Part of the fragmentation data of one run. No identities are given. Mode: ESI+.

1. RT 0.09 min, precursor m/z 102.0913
58.067 <1> 60.045 <100> 60.081 <16> 102.089 <85>

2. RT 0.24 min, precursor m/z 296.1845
121.025 <3> 149.018 <100> 205.079 <20> 279.150 <23>

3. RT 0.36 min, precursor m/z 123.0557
50.019 <1> 51.025 <1> 52.023 <1> 53.039 <5> 78.033 <12> 79.041 <1> 80.049 <33> 96.043 <2> 105.044 <1> 106.025 <2> 123.052 <100>

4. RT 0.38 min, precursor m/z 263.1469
90.055 <10> 98.918 <100> 104.991 <25> 112.896 <63> 114.892 <27> 120.965 <10> 132.076 <91> 136.981 <9> 150.975 <43> 156.094 <10> 157.099 <7> 159.079 <7> 171.121 <8> 180.920 <10> 180.964 <10> 181.020 <16> 185.092 <12> 199.112 <7> 218.974 <8> 219.103 <8> 227.109 <10> 245.120 <27>

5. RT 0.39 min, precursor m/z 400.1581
136.939 <100> 137.942 <38> 185.960 <3> 201.934 <35> 202.971 <4> 203.930 <35> 207.988 <3> 218.943 <44> 219.946 <42> 234.917 <14> 235.921 <16> 283.094 <3> 299.908 <8> 300.947 <35> 301.908 <28> 301.950 <93> 316.921 <19> 317.124 <8> 317.856 <4> 317.923 <56> 318.043 <4> 318.119 <46>

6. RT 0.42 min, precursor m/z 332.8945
136.940 <100> 234.917 <69> 332.894 <29>

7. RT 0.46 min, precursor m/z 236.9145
98.977 <7> 136.939 <43> 137.091 <2> 138.938 <100> 154.978 <3> 159.027 <2> 176.874 <5> 195.108 <1> 205.140 <1> 219.150 <1> 236.916 <37>

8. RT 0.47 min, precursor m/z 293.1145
101.060 <1> 112.896 <23> 136.939 <8> 136.973 <3> 149.025 <1> 152.078 <2> 156.100 <1> 188.936 <3> 194.125 <2> 211.017 <1> 232.897 <2> 232.905 <1> 232.967 <6> 233.056 <5> 235.132 <3> 237.117 <1> 258.153 <1> 275.157 <1> 275.176 <1> 275.196 <3> 276.189 <3> 293.115 <100>

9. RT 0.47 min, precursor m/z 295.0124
85.031 <3> 94.928 <2> 112.895 <5> 114.893 <11> 136.940 <15> 139.003 <3> 157.053 <6> 158.052 <6> 161.093 <2> 179.082 <3> 196.859 <2> 204.097 <4> 212.032 <3> 221.117 <4> 239.121 <2> 246.141 <2> 250.862 <3> 277.186 <2> 278.128 <4> 278.144 <2> 278.181 <2> 295.013 <100>

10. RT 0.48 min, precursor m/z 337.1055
59.062 <16> 136.937 <4> 138.938 <3> 176.874 <4> 178.873 <3> 236.920 <2> 238.917 <2> 239.111 <3> 254.076 <2> 254.924 <3> 255.007 <2> 255.026 <1> 255.099 <5> 277.063 <7> 277.114 <1> 279.103 <3> 279.167 <1> 288.155 <1> 305.172 <1> 319.153 <1> 319.192 <3> 337.106 <100>

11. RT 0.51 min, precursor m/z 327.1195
59.064 <1> 88.112 <2> 98.985 <6> 123.078 <1> 135.088 <2> 152.057 <2> 153.071 <2> 174.991 <5> 215.023 <3> 229.094 <1> 229.146 <2> 245.101 <2> 251.001 <4> 251.041 <2> 263.174 <2> 267.109 <2> 291.234 <1> 309.211 <2> 309.256 <1> 310.153 <2> 310.224 <2> 327.124 <100>

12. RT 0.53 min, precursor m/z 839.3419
425.137 <43> 453.168 <100> 839.343 <14>

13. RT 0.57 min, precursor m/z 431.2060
105.069 <2> 107.085 <1> 111.045 <1> 119.086 <11> 129.055 <3> 133.064 <100> 135.082 <5> 151.077 <3> 260.171 <1> 279.122 <25> 280.128 <3> 281.140 <4> 297.136 <97> 371.125 <2> 373.122 <3> 396.205 <2> 413.196 <3> 413.311 <1> 414.160 <1> 414.192 <6> 415.212 <24> 431.210 <53>

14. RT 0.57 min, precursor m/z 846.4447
119.086 <16> 135.080 <6> 281.138 <15> 295.119 <5> 397.202 <5> 413.894 <2> 415.211 <100> 430.867 <1> 432.238 <65> 846.441 <25>

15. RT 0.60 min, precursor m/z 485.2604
71.061 <29> 99.095 <1> 124.989 <1> 133.084 <1> 284.179 <1> 425.116 <2> 425.140 <4> 425.223 <1> 467.358 <1> 468.182 <2> 485.265 <100>

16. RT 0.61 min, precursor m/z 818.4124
119.085 <9> 135.080 <2> 267.122 <2> 281.137 <5> 295.118 <1> 387.180 <27> 397.204 <1> 404.206 <17> 415.211 <100> 432.238 <56> 818.411 <32>

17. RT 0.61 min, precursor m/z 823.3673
409.161 <22> 437.193 <100> 453.167 <4> 823.370 <41>

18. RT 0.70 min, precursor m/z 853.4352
437.194 <68> 438.199 <100> 439.202 <67>

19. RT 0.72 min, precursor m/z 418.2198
107.086 <1> 108.089 <1> 117.069 <1> 119.085 <40> 120.089 <39> 121.092 <13> 122.096 <2> 133.064 <2> 134.071 <1> 135.080 <5> 136.083 <5> 137.087 <2> 249.112 <1> 267.128 <1> 283.143 <1> 284.146 <2> 377.126 <1> 383.230 <1> 400.215 <1> 401.195 <1> 401.296 <1> 418.220 <100>

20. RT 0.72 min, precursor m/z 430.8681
91.057 <4> 105.068 <9> 119.083 <21> 120.090 <4> 133.063 <100> 133.103 <5> 134.067 <3> 135.083 <11> 151.076 <3> 261.121 <15> 279.118 <44> 281.138 <7> 281.148 <15> 297.126 <27> 297.142 <41> 395.177 <8> 395.313 <10> 395.336 <10> 413.193 <17> 414.197 <28> 415.191 <14> 415.213 <83>

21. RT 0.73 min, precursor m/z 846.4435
119.085 <12> 135.080 <4> 281.138 <10> 295.117 <3> 397.202 <3> 413.894 <1> 415.211 <100> 432.238 <49> 846.442 <19>

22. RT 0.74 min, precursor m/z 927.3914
379.105 <1> 437.195 <1> 453.162 <12> 513.115 <2> 513.180 <100> 867.360 <48> 927.384 <75>

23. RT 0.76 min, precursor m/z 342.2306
88.112 <4> 149.095 <9> 191.105 <8> 201.165 <7> 229.159 <15> 237.112 <3> 240.988 <22> 247.167 <12> 257.154 <8> 275.163 <29> 279.195 <52> 289.217 <6> 289.259 <4> 293.174 <36> 297.198 <5> 301.141 <100> 307.202 <3> 307.230 <12> 307.267 <3> 325.202 <77> 325.239 <8> 342.228 <70>

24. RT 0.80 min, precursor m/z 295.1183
81.038 <5> 97.026 <11> 105.069 <7> 119.082 <11> 133.065 <100> 147.115 <6> 151.070 <6> 151.111 <10> 155.076 <5> 162.099 <9> 165.023 <8> 203.113 <10> 217.180 <7> 221.114 <7> 222.129 <6> 249.217 <16> 263.171 <12> 277.105 <9> 277.148 <6> 277.218 <69> 278.202 <6> 295.115 <79>

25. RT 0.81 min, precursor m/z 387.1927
71.050 <1> 83.050 <3> 84.054 <1> 105.070 <3> 133.065 <1> 175.015 <26> 201.128 <2> 227.047 <3> 231.077 <5> 257.058 <2> 258.063 <2> 275.069 <8> 313.121 <5> 314.125 <24> 327.078 <2> 331.132 <75> 352.261 <1> 352.290 <1> 369.187 <1> 369.212 <1> 370.187 <37> 387.195 <100>

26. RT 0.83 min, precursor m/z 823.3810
407.182 <2> 408.185 <3> 409.168 <33> 409.256 <2> 437.194 <100> 438.198 <4> 439.196 <2> 453.168 <3> 454.170 <1> 455.167 <3> 823.380 <69>

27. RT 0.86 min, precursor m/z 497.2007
83.063 <1> 100.113 <1> 101.107 <5> 119.086 <1> 129.102 <1> 143.018 <2> 155.018 <3> 169.037 <1> 185.034 <1> 199.047 <1> 211.041 <1> 229.055 <20> 273.094 <1> 303.119 <1> 363.129 <25> 377.126 <1> 437.196 <39> 438.195 <2> 438.212 <1> 439.194 <1> 479.240 <1> 497.204 <100>

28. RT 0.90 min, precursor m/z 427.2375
59.063 <23> 89.058 <1> 119.086 <3> 133.092 <1> 175.114 <1> 177.113 <1> 283.177 <1> 284.179 <2> 323.023 <1> 335.209 <1> 366.940 <1> 367.133 <1> 377.293 <1> 395.240 <1> 410.318 <7> 427.236 <100>

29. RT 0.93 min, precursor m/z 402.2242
59.062 <5> 60.064 <1> 88.113 <1> 105.072 <2> 133.065 <100> 171.117 <3> 189.127 <2> 235.134 <6> 251.128 <93> 321.187 <2> 335.257 <2> 339.200 <2> 367.194 <3> 367.283 <1> 385.202 <39> 402.224 <23>

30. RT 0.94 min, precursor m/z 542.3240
86.098 <1> 104.105 <1> 124.999 <1> 184.073 <41> 230.247 <35> 258.107 <1> 327.206 <1> 337.021 <1> 413.055 <1> 469.119 <9> 507.381 <1> 524.309 <3> 524.331 <2> 525.180 <14> 525.362 <1> 525.409 <1> 540.607 <1> 542.327 <100>

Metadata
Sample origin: Mus musculus
Study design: Tibialis anterior muscle from wild type mice and mdx/mTR mice, a model of muscular dystrophy, was profiled by metabolomics and shotgun lipidomics. The two genotype groups (6 mice each) are compared.
Genotype: mdx/mTR mutant
Health: muscular dystrophy model
Material: tibialis anterior skeletal muscle
Method: positive mode
Dataset: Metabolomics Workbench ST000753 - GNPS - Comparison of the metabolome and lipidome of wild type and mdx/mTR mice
